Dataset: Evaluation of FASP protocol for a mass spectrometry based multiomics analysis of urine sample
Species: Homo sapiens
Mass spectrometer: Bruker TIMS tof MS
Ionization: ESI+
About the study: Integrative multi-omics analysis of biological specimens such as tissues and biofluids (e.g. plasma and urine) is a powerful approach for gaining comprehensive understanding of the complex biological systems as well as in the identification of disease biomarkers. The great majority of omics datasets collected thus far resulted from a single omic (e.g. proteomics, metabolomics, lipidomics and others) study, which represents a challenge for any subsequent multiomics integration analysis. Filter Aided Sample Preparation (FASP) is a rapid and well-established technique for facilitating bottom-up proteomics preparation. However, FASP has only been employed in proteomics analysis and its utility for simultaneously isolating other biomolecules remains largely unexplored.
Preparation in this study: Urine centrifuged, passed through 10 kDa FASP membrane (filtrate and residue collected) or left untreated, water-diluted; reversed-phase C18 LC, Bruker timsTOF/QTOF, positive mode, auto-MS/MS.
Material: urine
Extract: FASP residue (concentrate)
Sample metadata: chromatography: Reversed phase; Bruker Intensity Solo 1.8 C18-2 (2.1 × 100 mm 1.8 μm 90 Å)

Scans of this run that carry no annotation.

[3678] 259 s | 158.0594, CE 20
mz | 45.045 | 51.024 | 51.954 | 53.022 | 55.932 | 60.044 | 61.012 | 65.038 | 75.023 | 103.055 | 115.053 | 130.064 | 131.047 | 131.067
Abund | 33 | 100 | 33 | 35 | 15 | 23 | 14 | 32 | 21 | 23 | 45 | 59 | 25 | 11

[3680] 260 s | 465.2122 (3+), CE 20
mz | 41.039 | 55.055 | 72.082 | 97.028 | 119.048 | 126.055 | 127.039 | 128.017 | 130.051 | 136.076 | 140.069 | 145.100 | 167.082 | 178.062 | 181.007 | 199.083 | 204.088 | 216.031 | 262.058 | 270.982 | 271.127 | 288.124 | 348.206 | 377.692 | 429.714 | 453.215 | 454.742 | 482.969 | 506.743 | 578.302 | 579.800 | 686.342 | 707.300 | 746.422 | 882.085 | 889.463
Abund | 42 | 58 | 67 | 62 | 54 | 79 | 55 | 51 | 100 | 61 | 83 | 45 | 71 | 55 | 55 | 86 | 54 | 64 | 50 | 92 | 74 | 68 | 58 | 55 | 43 | 46 | 76 | 58 | 50 | 43 | 51 | 63 | 45 | 47 | 51 | 42

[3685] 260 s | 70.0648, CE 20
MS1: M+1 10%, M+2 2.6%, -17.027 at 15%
mz | 44.049 | 70.066
Abund | 63 | 100

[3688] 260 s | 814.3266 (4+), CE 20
mz | 121.028 | 138.043 | 138.056 | 165.054 | 168.063 | 179.033 | 204.086 | 205.050 | 212.033 | 217.116 | 256.075 | 259.119 | 262.034 | 274.092 | 289.028 | 292.103 | 350.142 | 366.139 | 370.568 | 371.178 | 538.261 | 581.201 | 600.761 | 618.290 | 657.228 | 725.873 | 727.253 | 769.643 | 830.374 | 866.698 | 867.017 | 867.364 | 889.893 | 1072.462 | 1299.025 | 1300.017
Abund | 36 | 20 | 100 | 25 | 54 | 35 | 50 | 46 | 38 | 32 | 31 | 31 | 23 | 28 | 26 | 50 | 13 | 30 | 11 | 13 | 30 | 30 | 36 | 22 | 16 | 50 | 68 | 54 | 41 | 30 | 55 | 25 | 25 | 30 | 41 | 44

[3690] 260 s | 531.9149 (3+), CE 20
mz | 44.050 | 57.780 | 60.044 | 61.029 | 73.029 | 84.647 | 102.059 | 108.784 | 129.102 | 130.051 | 187.856 | 222.083 | 240.845 | 247.063 | 254.959 | 264.846 | 280.136 | 285.141 | 292.782 | 300.105 | 329.622 | 342.127 | 362.053 | 375.139 | 452.181 | 463.704 | 515.217 | 531.915 | 572.124 | 578.292 | 657.236 | 763.189 | 916.862 | 980.316 | 1035.357 | 1084.762
Abund | 46 | 9 | 65 | 44 | 44 | 9 | 27 | 9 | 70 | 34 | 9 | 39 | 9 | 55 | 9 | 9 | 48 | 47 | 9 | 27 | 39 | 43 | 45 | 19 | 12 | 87 | 14 | 100 | 9 | 35 | 21 | 9 | 9 | 9 | 9 | 9

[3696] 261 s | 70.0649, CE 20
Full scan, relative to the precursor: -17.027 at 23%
mz | 70.066
Abund | 100

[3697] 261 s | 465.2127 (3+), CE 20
mz | 44.050 | 45.033 | 57.033 | 61.028 | 70.066 | 97.030 | 127.039 | 136.078 | 139.128 | 145.097 | 156.075 | 158.060 | 182.127 | 204.086 | 244.167 | 262.039 | 282.124 | 287.138 | 323.678 | 355.916 | 374.721 | 377.199 | 394.219 | 406.721 | 416.937 | 426.699 | 427.228 | 436.724 | 454.236 | 454.742 | 521.768 | 528.157 | 531.587 | 536.755 | 595.191 | 648.330
Abund | 51 | 49 | 47 | 88 | 30 | 59 | 100 | 37 | 35 | 66 | 34 | 35 | 45 | 33 | 51 | 38 | 41 | 36 | 50 | 35 | 29 | 49 | 29 | 41 | 42 | 36 | 38 | 29 | 41 | 38 | 27 | 30 | 34 | 29 | 42 | 27

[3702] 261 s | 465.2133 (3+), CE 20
mz | 41.038 | 43.017 | 53.038 | 115.096 | 136.076 | 137.077 | 145.096 | 146.051 | 153.058 | 163.059 | 165.077 | 181.047 | 204.102 | 216.029 | 216.132 | 220.144 | 253.116 | 262.037 | 268.076 | 273.063 | 273.154 | 289.168 | 301.023 | 312.154 | 373.069 | 373.215 | 377.689 | 394.217 | 416.173 | 436.725 | 439.152 | 485.995 | 535.261 | 542.174 | 550.771 | 745.448
Abund | 100 | 88 | 70 | 45 | 92 | 65 | 43 | 69 | 69 | 44 | 73 | 45 | 74 | 64 | 49 | 45 | 43 | 50 | 49 | 49 | 55 | 65 | 52 | 46 | 48 | 48 | 76 | 63 | 63 | 80 | 86 | 62 | 69 | 49 | 62 | 44

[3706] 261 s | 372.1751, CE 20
mz | 41.037 | 44.049 | 69.852 | 109.076 | 115.018 | 116.106 | 129.102 | 130.064 | 139.083 | 145.060 | 162.127 | 178.136 | 195.111 | 196.058 | 196.146 | 197.896 | 199.862 | 224.090 | 232.141 | 252.032 | 259.639 | 263.038 | 300.172 | 310.887 | 323.109 | 327.133 | 327.153 | 333.989 | 345.179 | 347.151 | 349.536 | 360.060 | 368.785
Abund | 58 | 42 | 11 | 93 | 76 | 42 | 64 | 36 | 40 | 39 | 41 | 41 | 39 | 57 | 100 | 14 | 11 | 72 | 60 | 41 | 11 | 36 | 65 | 54 | 43 | 45 | 58 | 34 | 33 | 72 | 34 | 11 | 11

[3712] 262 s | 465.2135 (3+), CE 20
mz | 45.032 | 53.039 | 55.054 | 56.049 | 58.066 | 69.034 | 73.042 | 110.070 | 113.072 | 130.068 | 130.086 | 136.074 | 145.049 | 147.076 | 155.081 | 181.106 | 182.086 | 184.060 | 184.107 | 186.074 | 210.586 | 230.094 | 253.091 | 299.987 | 314.182 | 326.147 | 370.469 | 372.222 | 410.515 | 427.224 | 436.699 | 452.693 | 477.145 | 502.255 | 578.793 | 626.266
Abund | 52 | 96 | 36 | 75 | 64 | 92 | 60 | 42 | 51 | 42 | 48 | 100 | 43 | 46 | 54 | 39 | 45 | 46 | 40 | 58 | 55 | 39 | 54 | 46 | 41 | 73 | 61 | 44 | 54 | 41 | 71 | 60 | 40 | 46 | 45 | 43

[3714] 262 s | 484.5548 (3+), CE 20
mz | 41.039 | 43.053 | 45.033 | 70.066 | 72.087 | 73.029 | 85.027 | 91.035 | 92.042 | 100.073 | 110.069 | 111.066 | 128.071 | 133.084 | 145.097 | 157.076 | 157.096 | 167.079 | 182.065 | 186.123 | 203.083 | 221.129 | 262.037 | 345.183 | 401.712 | 402.192 | 405.835 | 426.552 | 445.231 | 477.197 | 478.228 | 482.751 | 561.289 | 564.779 | 571.804 | 645.297
Abund | 100 | 40 | 95 | 52 | 46 | 70 | 54 | 43 | 36 | 35 | 50 | 36 | 34 | 34 | 83 | 34 | 44 | 33 | 41 | 44 | 33 | 39 | 50 | 42 | 37 | 54 | 32 | 59 | 33 | 48 | 44 | 98 | 41 | 39 | 42 | 51

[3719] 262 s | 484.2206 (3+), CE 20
mz | 45.034 | 53.039 | 57.035 | 60.044 | 61.029 | 72.081 | 73.028 | 85.028 | 100.074 | 110.071 | 127.038 | 262.032 | 274.158 | 298.090 | 323.681 | 344.690 | 401.206 | 401.725 | 421.203 | 422.733 | 426.555 | 432.696 | 456.247 | 532.235 | 533.270 | 564.284 | 570.797 | 572.300 | 614.315 | 624.816 | 633.809 | 644.800 | 645.307 | 646.289 | 802.440 | 1301.326
Abund | 100 | 32 | 24 | 19 | 40 | 31 | 30 | 69 | 23 | 29 | 42 | 19 | 18 | 25 | 23 | 18 | 17 | 28 | 43 | 36 | 21 | 20 | 21 | 21 | 21 | 17 | 39 | 21 | 17 | 19 | 21 | 25 | 20 | 18 | 17 | 19

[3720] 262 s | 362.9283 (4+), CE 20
mz | 42.034 | 44.021 | 46.067 | 56.054 | 60.045 | 61.012 | 61.041 | 70.064 | 84.083 | 110.072 | 121.042 | 121.085 | 129.102 | 140.931 | 146.026 | 150.067 | 167.091 | 186.124 | 188.055 | 204.085 | 216.028 | 247.083 | 249.133 | 266.634 | 279.632 | 285.139 | 292.103 | 307.145 | 335.672 | 340.409 | 372.689 | 391.211 | 421.213 | 422.217 | 447.884 | 570.299
Abund | 47 | 27 | 24 | 25 | 47 | 27 | 26 | 26 | 47 | 36 | 29 | 26 | 24 | 24 | 24 | 44 | 23 | 36 | 36 | 24 | 24 | 24 | 29 | 25 | 40 | 34 | 39 | 27 | 29 | 42 | 32 | 25 | 100 | 32 | 24 | 25

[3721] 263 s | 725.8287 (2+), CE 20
mz | 127.037 | 136.073 | 145.100 | 154.087 | 182.083 | 183.081 | 204.085 | 262.035 | 311.166 | 323.678 | 323.704 | 341.086 | 366.139 | 391.201 | 402.223 | 404.095 | 404.714 | 406.054 | 420.123 | 430.173 | 436.822 | 445.240 | 498.213 | 503.264 | 532.305 | 564.282 | 584.267 | 585.287 | 594.187 | 630.355 | 644.809 | 645.806 | 660.374 | 725.830 | 727.334 | 802.442
Abund | 47 | 27 | 24 | 15 | 29 | 15 | 21 | 11 | 20 | 33 | 27 | 13 | 15 | 12 | 18 | 13 | 35 | 16 | 12 | 13 | 24 | 30 | 18 | 14 | 14 | 18 | 19 | 16 | 16 | 19 | 16 | 14 | 17 | 100 | 33 | 18

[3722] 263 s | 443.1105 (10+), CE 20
mz | 43.054 | 44.050 | 45.035 | 61.039 | 110.058 | 120.080 | 132.049 | 136.076 | 151.052 | 152.029 | 157.060 | 163.101 | 171.087 | 185.090 | 201.142 | 240.038 | 247.205 | 257.071 | 262.039 | 266.105 | 273.126 | 303.044 | 311.134 | 323.070 | 324.932 | 333.101 | 339.174 | 367.050 | 409.122 | 487.233 | 500.742 | 533.886 | 548.759 | 577.740 | 609.269 | 675.297
Abund | 57 | 60 | 74 | 49 | 51 | 74 | 57 | 87 | 60 | 53 | 41 | 59 | 53 | 47 | 66 | 63 | 75 | 84 | 63 | 43 | 100 | 78 | 60 | 46 | 65 | 47 | 51 | 41 | 50 | 53 | 49 | 69 | 94 | 96 | 43 | 65

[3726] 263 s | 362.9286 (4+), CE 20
mz | 42.035 | 43.018 | 60.045 | 67.055 | 70.065 | 84.082 | 88.038 | 110.071 | 117.065 | 120.082 | 127.050 | 128.070 | 129.101 | 136.050 | 138.054 | 171.077 | 188.101 | 195.085 | 211.108 | 233.079 | 238.099 | 249.101 | 251.113 | 264.107 | 269.094 | 299.168 | 310.112 | 372.693 | 380.535 | 396.857 | 412.701 | 420.162 | 421.213 | 421.716 | 505.260 | 522.227
Abund | 43 | 74 | 61 | 36 | 75 | 52 | 36 | 64 | 54 | 44 | 36 | 34 | 100 | 38 | 31 | 34 | 33 | 41 | 38 | 32 | 40 | 35 | 38 | 44 | 33 | 32 | 36 | 34 | 40 | 43 | 36 | 32 | 37 | 45 | 32 | 34

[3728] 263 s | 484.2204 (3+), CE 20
mz | 57.034 | 61.028 | 69.034 | 70.065 | 82.065 | 85.028 | 86.034 | 99.961 | 110.071 | 127.039 | 127.085 | 129.102 | 132.043 | 136.076 | 145.047 | 145.098 | 154.096 | 159.091 | 163.059 | 175.060 | 194.092 | 310.116 | 323.681 | 381.667 | 392.708 | 401.722 | 402.225 | 411.184 | 459.211 | 464.734 | 474.242 | 505.262 | 563.777 | 570.299 | 645.306 | 646.349
Abund | 24 | 42 | 51 | 59 | 20 | 88 | 17 | 16 | 100 | 37 | 23 | 39 | 18 | 21 | 39 | 54 | 23 | 14 | 28 | 14 | 15 | 16 | 25 | 20 | 16 | 37 | 30 | 14 | 14 | 23 | 16 | 22 | 39 | 35 | 24 | 23

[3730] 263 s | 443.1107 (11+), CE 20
mz | 41.038 | 43.057 | 57.068 | 60.057 | 85.036 | 108.044 | 112.087 | 113.024 | 122.069 | 123.091 | 128.040 | 129.101 | 150.055 | 156.047 | 159.064 | 173.057 | 180.027 | 181.029 | 181.051 | 182.080 | 262.040 | 267.155 | 271.160 | 285.034 | 287.068 | 309.066 | 354.174 | 380.059 | 435.224 | 581.576 | 633.298 | 684.309 | 707.344 | 732.286 | 747.823 | 821.311
Abund | 88 | 62 | 58 | 65 | 52 | 34 | 52 | 44 | 60 | 34 | 44 | 100 | 44 | 44 | 52 | 32 | 43 | 36 | 40 | 90 | 57 | 45 | 36 | 38 | 61 | 52 | 78 | 41 | 43 | 50 | 45 | 50 | 53 | 61 | 59 | 32

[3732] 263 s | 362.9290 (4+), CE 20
mz | 54.034 | 55.017 | 60.056 | 68.048 | 70.066 | 84.080 | 110.071 | 112.086 | 129.101 | 131.081 | 134.024 | 140.081 | 140.933 | 143.081 | 155.081 | 168.066 | 171.077 | 205.075 | 216.116 | 262.473 | 266.124 | 276.675 | 282.021 | 292.104 | 296.659 | 310.113 | 346.119 | 361.195 | 372.689 | 375.143 | 412.702 | 421.217 | 421.713 | 514.271 | 581.262 | 727.350
Abund | 11 | 14 | 14 | 24 | 100 | 23 | 62 | 10 | 40 | 10 | 14 | 14 | 11 | 17 | 11 | 11 | 20 | 11 | 12 | 13 | 12 | 11 | 12 | 12 | 12 | 18 | 13 | 11 | 34 | 14 | 17 | 26 | 21 | 16 | 12 | 11

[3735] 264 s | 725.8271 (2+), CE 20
mz | 57.032 | 88.057 | 105.455 | 116.069 | 130.107 | 145.096 | 162.128 | 173.089 | 187.107 | 190.088 | 195.085 | 203.079 | 238.116 | 279.062 | 340.201 | 354.168 | 380.156 | 385.211 | 399.188 | 404.708 | 441.245 | 463.217 | 493.278 | 516.253 | 564.268 | 594.266 | 612.310 | 619.613 | 627.300 | 644.805 | 645.308 | 708.309 | 725.829 | 727.338 | 914.808 | 1298.426
Abund | 13 | 12 | 14 | 14 | 14 | 19 | 15 | 17 | 12 | 10 | 14 | 11 | 22 | 12 | 15 | 11 | 23 | 11 | 12 | 11 | 12 | 14 | 12 | 10 | 14 | 12 | 12 | 12 | 11 | 12 | 22 | 12 | 100 | 37 | 17 | 14

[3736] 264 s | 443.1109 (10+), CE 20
mz | 42.033 | 42.042 | 44.049 | 45.034 | 45.046 | 46.068 | 60.044 | 61.027 | 74.059 | 102.057 | 110.070 | 120.012 | 122.026 | 127.090 | 137.060 | 147.044 | 157.100 | 171.088 | 175.126 | 178.113 | 182.079 | 187.073 | 227.121 | 247.101 | 285.068 | 295.091 | 299.993 | 324.113 | 421.219 | 458.675 | 471.565 | 471.900 | 544.917 | 570.298 | 606.278 | 1233.069
Abund | 68 | 43 | 60 | 52 | 50 | 100 | 74 | 37 | 41 | 41 | 100 | 70 | 41 | 45 | 67 | 42 | 58 | 87 | 47 | 46 | 78 | 43 | 43 | 46 | 97 | 47 | 42 | 43 | 55 | 63 | 60 | 53 | 64 | 39 | 70 | 65

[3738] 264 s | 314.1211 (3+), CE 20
mz | 42.034 | 43.018 | 43.041 | 43.054 | 67.055 | 68.049 | 82.065 | 93.044 | 98.031 | 112.062 | 112.084 | 123.053 | 129.102 | 137.055 | 139.087 | 152.105 | 155.077 | 156.046 | 158.092 | 162.067 | 165.056 | 179.027 | 190.155 | 203.150 | 210.112 | 221.610 | 251.139 | 251.154 | 255.098 | 265.114 | 359.202 | 412.705 | 444.142 | 447.128 | 453.134 | 563.182
Abund | 34 | 100 | 58 | 96 | 75 | 57 | 55 | 44 | 53 | 44 | 52 | 46 | 55 | 37 | 45 | 62 | 33 | 48 | 39 | 48 | 54 | 38 | 52 | 45 | 43 | 64 | 31 | 31 | 55 | 46 | 38 | 65 | 38 | 36 | 34 | 31

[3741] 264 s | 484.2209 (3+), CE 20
mz | 53.038 | 55.018 | 56.050 | 61.028 | 69.034 | 72.081 | 81.034 | 85.030 | 109.027 | 110.069 | 127.040 | 129.101 | 130.064 | 130.106 | 138.056 | 139.088 | 144.065 | 145.049 | 145.096 | 167.081 | 209.112 | 230.110 | 310.113 | 323.679 | 401.725 | 402.222 | 403.229 | 456.233 | 464.739 | 466.212 | 545.763 | 570.297 | 570.802 | 571.299 | 644.800 | 802.440
Abund | 33 | 66 | 30 | 38 | 47 | 37 | 33 | 74 | 29 | 37 | 32 | 44 | 29 | 41 | 32 | 30 | 46 | 80 | 64 | 49 | 27 | 29 | 32 | 27 | 100 | 47 | 29 | 36 | 45 | 28 | 42 | 50 | 41 | 31 | 38 | 53

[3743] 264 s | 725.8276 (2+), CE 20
mz | 55.053 | 56.048 | 61.029 | 126.054 | 129.103 | 138.055 | 144.862 | 145.095 | 165.054 | 171.112 | 186.076 | 204.088 | 217.094 | 249.068 | 314.088 | 314.155 | 330.176 | 358.205 | 370.185 | 413.210 | 444.236 | 532.283 | 533.277 | 563.774 | 564.775 | 565.273 | 594.267 | 644.796 | 646.215 | 646.335 | 674.358 | 678.038 | 717.313 | 725.826 | 727.334 | 727.829
Abund | 11 | 6 | 9 | 10 | 11 | 9 | 7 | 12 | 6 | 6 | 10 | 8 | 7 | 8 | 9 | 13 | 7 | 7 | 8 | 9 | 9 | 8 | 7 | 7 | 9 | 17 | 7 | 8 | 7 | 8 | 7 | 8 | 8 | 100 | 14 | 9

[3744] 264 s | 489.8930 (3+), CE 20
mz | 41.039 | 43.018 | 44.050 | 57.033 | 59.048 | 61.027 | 70.065 | 82.013 | 85.029 | 91.039 | 97.028 | 109.027 | 145.049 | 145.098 | 148.052 | 209.092 | 229.080 | 247.079 | 353.169 | 371.174 | 410.228 | 411.234 | 434.262 | 449.235 | 454.104 | 455.074 | 464.250 | 473.247 | 487.241 | 487.730 | 492.263 | 529.754 | 554.268 | 572.286 | 617.787 | 819.453
Abund | 28 | 100 | 19 | 49 | 24 | 43 | 36 | 24 | 39 | 25 | 19 | 18 | 45 | 71 | 20 | 19 | 19 | 18 | 42 | 18 | 59 | 29 | 19 | 18 | 19 | 19 | 22 | 30 | 22 | 19 | 22 | 18 | 31 | 19 | 20 | 34

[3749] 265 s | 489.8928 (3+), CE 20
mz | 43.019 | 44.049 | 45.033 | 61.028 | 69.033 | 85.028 | 86.097 | 97.027 | 116.070 | 127.038 | 129.101 | 145.050 | 145.097 | 162.130 | 173.058 | 178.088 | 254.113 | 258.180 | 290.164 | 317.484 | 352.701 | 354.191 | 401.729 | 410.230 | 410.719 | 411.232 | 431.240 | 433.724 | 464.241 | 473.250 | 483.736 | 484.224 | 485.746 | 492.288 | 562.281 | 704.404
Abund | 55 | 25 | 46 | 99 | 83 | 56 | 43 | 74 | 19 | 47 | 35 | 100 | 24 | 29 | 26 | 21 | 21 | 46 | 23 | 25 | 31 | 20 | 20 | 64 | 26 | 29 | 20 | 24 | 43 | 22 | 31 | 22 | 19 | 21 | 23 | 28

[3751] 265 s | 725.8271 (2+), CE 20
mz | 43.017 | 69.033 | 84.150 | 85.028 | 95.049 | 109.445 | 127.038 | 138.054 | 145.098 | 154.339 | 167.084 | 173.091 | 184.105 | 199.080 | 221.095 | 235.106 | 273.160 | 292.105 | 366.190 | 370.203 | 374.200 | 403.254 | 446.271 | 470.160 | 474.248 | 559.202 | 563.772 | 594.263 | 610.562 | 666.293 | 666.809 | 678.954 | 725.827 | 727.827 | 844.319 | 1049.517
Abund | 14 | 17 | 10 | 27 | 22 | 11 | 13 | 12 | 30 | 16 | 11 | 15 | 22 | 15 | 13 | 14 | 10 | 10 | 10 | 13 | 16 | 19 | 11 | 10 | 11 | 14 | 18 | 13 | 12 | 21 | 11 | 12 | 100 | 12 | 11 | 16

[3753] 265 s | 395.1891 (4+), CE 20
mz | 41.039 | 47.032 | 57.070 | 58.065 | 61.029 | 68.048 | 70.029 | 70.065 | 84.045 | 86.059 | 110.072 | 129.102 | 168.026 | 171.086 | 186.126 | 187.073 | 195.089 | 199.082 | 202.099 | 218.098 | 226.589 | 227.973 | 232.141 | 247.083 | 272.122 | 294.072 | 317.143 | 341.696 | 360.419 | 380.537 | 393.152 | 421.142 | 421.215 | 421.710 | 515.251 | 531.253
Abund | 27 | 27 | 23 | 24 | 28 | 45 | 31 | 34 | 69 | 100 | 34 | 69 | 26 | 61 | 32 | 25 | 26 | 43 | 25 | 28 | 29 | 28 | 46 | 31 | 24 | 24 | 33 | 31 | 38 | 27 | 34 | 30 | 58 | 46 | 29 | 36

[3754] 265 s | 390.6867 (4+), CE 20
mz | 44.050 | 46.062 | 56.594 | 58.065 | 73.026 | 82.047 | 87.054 | 94.405 | 100.880 | 110.071 | 125.069 | 149.025 | 151.297 | 165.103 | 173.091 | 176.871 | 177.528 | 182.081 | 214.105 | 214.621 | 215.094 | 227.119 | 228.098 | 230.962 | 241.135 | 313.269 | 329.370 | 332.004 | 363.103 | 375.669 | 393.150 | 421.213 | 565.262 | 576.236 | 580.326 | 677.316
Abund | 46 | 100 | 9 | 53 | 30 | 78 | 50 | 9 | 9 | 66 | 45 | 26 | 9 | 72 | 36 | 9 | 9 | 49 | 33 | 9 | 49 | 22 | 52 | 38 | 28 | 39 | 15 | 32 | 54 | 51 | 44 | 66 | 21 | 24 | 57 | 35

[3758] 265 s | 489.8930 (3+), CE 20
mz | 41.038 | 43.018 | 44.049 | 45.034 | 53.039 | 57.034 | 60.044 | 61.028 | 70.065 | 85.028 | 86.032 | 86.097 | 101.021 | 116.072 | 127.039 | 132.062 | 145.049 | 145.097 | 163.059 | 167.078 | 186.125 | 353.167 | 354.191 | 371.180 | 410.231 | 410.733 | 464.238 | 471.914 | 473.246 | 473.746 | 474.129 | 491.757 | 563.277 | 572.284 | 670.314 | 819.461
Abund | 57 | 25 | 17 | 36 | 20 | 26 | 19 | 100 | 24 | 50 | 20 | 13 | 13 | 33 | 14 | 15 | 17 | 52 | 15 | 19 | 19 | 25 | 18 | 31 | 43 | 24 | 20 | 13 | 31 | 16 | 13 | 22 | 21 | 23 | 12 | 23
